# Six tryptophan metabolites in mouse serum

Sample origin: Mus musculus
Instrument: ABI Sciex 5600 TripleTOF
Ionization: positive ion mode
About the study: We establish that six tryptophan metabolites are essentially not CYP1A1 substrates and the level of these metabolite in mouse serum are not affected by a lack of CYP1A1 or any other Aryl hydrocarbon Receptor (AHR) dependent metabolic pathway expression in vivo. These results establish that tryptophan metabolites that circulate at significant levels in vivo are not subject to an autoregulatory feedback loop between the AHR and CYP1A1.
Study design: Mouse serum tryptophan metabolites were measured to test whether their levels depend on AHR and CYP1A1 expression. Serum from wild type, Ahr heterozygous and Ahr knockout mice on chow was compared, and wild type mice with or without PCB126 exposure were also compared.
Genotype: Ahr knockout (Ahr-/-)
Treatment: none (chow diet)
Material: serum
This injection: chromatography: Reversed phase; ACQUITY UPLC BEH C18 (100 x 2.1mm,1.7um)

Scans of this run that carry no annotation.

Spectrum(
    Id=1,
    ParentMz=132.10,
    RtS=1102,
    m_z=np.array([103.9528, 102.9515, 90.9006, 77.0357, 72.9343, 62.9286, 61.9272]),
    rel=np.array([33, 9, 44, 6, 6, 100, 9])
)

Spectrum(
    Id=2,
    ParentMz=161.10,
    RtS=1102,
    m_z=np.array([161.1018, 146.0816, 133.0575, 91.0590, 84.9602]),
    rel=np.array([93, 100, 95, 18, 25])
)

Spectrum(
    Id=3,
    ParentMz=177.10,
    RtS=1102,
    m_z=np.array([149.0228, 135.9257, 135.1249, 121.0300, 119.0813, 107.0897, 100.9559, 94.8977, 77.0376, 65.0377, 59.9342]),
    rel=np.array([55, 100, 7, 18, 10, 6, 15, 57, 21, 17, 7])
)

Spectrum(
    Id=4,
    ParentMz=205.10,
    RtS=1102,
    m_z=np.array([123.0839, 117.9565, 93.0703]),
    rel=np.array([57, 56, 100])
)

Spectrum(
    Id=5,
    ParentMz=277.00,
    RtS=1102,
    m_z=np.array([235.8522, 135.9242, 93.0716, 83.0838]),
    rel=np.array([66, 100, 41, 20])
)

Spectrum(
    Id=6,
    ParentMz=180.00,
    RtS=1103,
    m_z=np.array([108.0831, 78.9523]),
    rel=np.array([100, 85])
)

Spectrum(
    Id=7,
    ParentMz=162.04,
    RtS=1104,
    m_z=np.array([146.0973, 132.0843, 130.0669, 116.0686, 99.9700, 73.0285, 72.0470, 70.0664, 57.9328]),
    rel=np.array([16, 12, 5, 46, 8, 100, 4, 18, 5])
)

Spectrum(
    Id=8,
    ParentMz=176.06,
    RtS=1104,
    m_z=np.array([131.0669, 111.9667, 73.0267]),
    rel=np.array([100, 23, 37])
)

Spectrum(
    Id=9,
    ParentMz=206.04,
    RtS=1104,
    m_z=np.array([160.1003, 73.0243]),
    rel=np.array([33, 100])
)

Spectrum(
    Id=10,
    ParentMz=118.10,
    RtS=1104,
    m_z=np.array([89.9391, 76.9332, 72.9406, 72.9354, 71.9304, 61.9286, 59.9299, 59.0827, 59.0723, 58.0646, 55.9350]),
    rel=np.array([7, 17, 6, 13, 8, 5, 18, 4, 26, 100, 3])
)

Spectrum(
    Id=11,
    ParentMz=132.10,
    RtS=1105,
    m_z=np.array([103.9545, 102.9549, 90.9365, 90.9070, 72.9357, 71.9290, 62.9280]),
    rel=np.array([46, 5, 3, 13, 5, 8, 100])
)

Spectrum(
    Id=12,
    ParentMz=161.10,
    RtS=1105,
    m_z=np.array([161.1002, 146.0862, 133.1004, 133.0646, 73.0304]),
    rel=np.array([100, 80, 6, 18, 9])
)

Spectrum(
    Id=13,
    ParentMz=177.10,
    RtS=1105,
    m_z=np.array([149.0300, 149.0208, 135.9289, 135.0749, 131.0920, 131.0807, 121.0216, 100.9535, 98.9597, 94.9074, 94.8971, 93.0301, 91.0533, 77.0455, 72.9441, 59.9307]),
    rel=np.array([31, 49, 100, 9, 9, 3, 12, 11, 8, 8, 42, 16, 23, 9, 7, 8])
)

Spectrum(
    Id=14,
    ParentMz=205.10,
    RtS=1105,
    m_z=np.array([187.0802, 149.0213, 123.0814]),
    rel=np.array([19, 100, 56])
)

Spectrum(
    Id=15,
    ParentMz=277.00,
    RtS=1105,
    m_z=np.array([235.8556, 133.0964, 111.8711]),
    rel=np.array([33, 100, 69])
)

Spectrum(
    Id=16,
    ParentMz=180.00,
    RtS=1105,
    m_z=np.array([180.1077]),
    rel=np.array([100])
)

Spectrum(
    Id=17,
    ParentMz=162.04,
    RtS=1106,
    m_z=np.array([146.0947, 144.0605, 130.0643, 116.0694, 99.9708, 98.9648, 73.0281, 70.0678]),
    rel=np.array([34, 18, 7, 75, 32, 24, 100, 12])
)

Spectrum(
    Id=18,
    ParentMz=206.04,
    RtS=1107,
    m_z=np.array([124.0897, 100.9671, 73.0296, 61.0368]),
    rel=np.array([65, 39, 100, 30])
)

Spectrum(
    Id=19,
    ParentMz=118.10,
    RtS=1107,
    m_z=np.array([76.9339, 72.9364, 71.9285, 61.9278, 59.9283, 59.0714, 58.0633, 57.9346, 55.9331]),
    rel=np.array([12, 5, 6, 7, 9, 18, 100, 6, 3])
)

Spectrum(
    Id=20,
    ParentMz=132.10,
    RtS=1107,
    m_z=np.array([103.9554, 90.9034, 90.0535, 89.9363, 72.9355, 62.9287, 61.9265]),
    rel=np.array([55, 19, 6, 7, 7, 100, 5])
)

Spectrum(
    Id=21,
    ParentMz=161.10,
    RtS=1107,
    m_z=np.array([161.1020, 146.0854, 133.0770, 133.0627, 128.0633, 118.0491]),
    rel=np.array([100, 66, 20, 67, 78, 25])
)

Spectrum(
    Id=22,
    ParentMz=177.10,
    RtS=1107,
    m_z=np.array([149.0202, 141.0729, 135.9260, 121.0396, 121.0269, 115.0630, 115.0524, 100.9515, 94.9100, 94.8993, 93.0688, 91.0575, 65.0373, 59.9307, 57.9349, 55.9321]),
    rel=np.array([51, 10, 100, 18, 5, 4, 4, 21, 12, 75, 16, 20, 7, 24, 16, 6])
)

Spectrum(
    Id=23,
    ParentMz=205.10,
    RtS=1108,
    m_z=np.array([149.0181, 123.0804, 65.0379]),
    rel=np.array([57, 100, 4])
)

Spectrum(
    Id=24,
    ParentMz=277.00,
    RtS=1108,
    m_z=np.array([235.1823, 71.0897, 57.0668]),
    rel=np.array([100, 18, 16])
)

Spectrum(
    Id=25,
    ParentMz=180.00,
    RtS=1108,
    m_z=np.array([129.0609, 108.0793, 73.0260, 66.9495]),
    rel=np.array([93, 42, 17, 100])
)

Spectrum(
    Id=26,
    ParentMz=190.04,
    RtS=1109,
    m_z=np.array([148.8961]),
    rel=np.array([100])
)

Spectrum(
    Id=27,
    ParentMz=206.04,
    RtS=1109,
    m_z=np.array([73.0356, 73.0280]),
    rel=np.array([43, 100])
)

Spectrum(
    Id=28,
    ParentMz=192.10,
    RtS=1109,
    m_z=np.array([132.9089, 105.0680]),
    rel=np.array([100, 12])
)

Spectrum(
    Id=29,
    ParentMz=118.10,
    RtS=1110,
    m_z=np.array([98.9635, 76.9316, 72.9364, 71.9279, 61.9267, 59.9302, 59.0727, 58.0647, 55.9349]),
    rel=np.array([6, 21, 12, 15, 6, 12, 28, 100, 3])
)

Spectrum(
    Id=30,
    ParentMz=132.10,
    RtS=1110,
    m_z=np.array([103.9545, 90.9062, 90.9004, 72.9270, 63.9253, 62.9287, 61.9255]),
    rel=np.array([47, 3, 7, 5, 6, 100, 4])
)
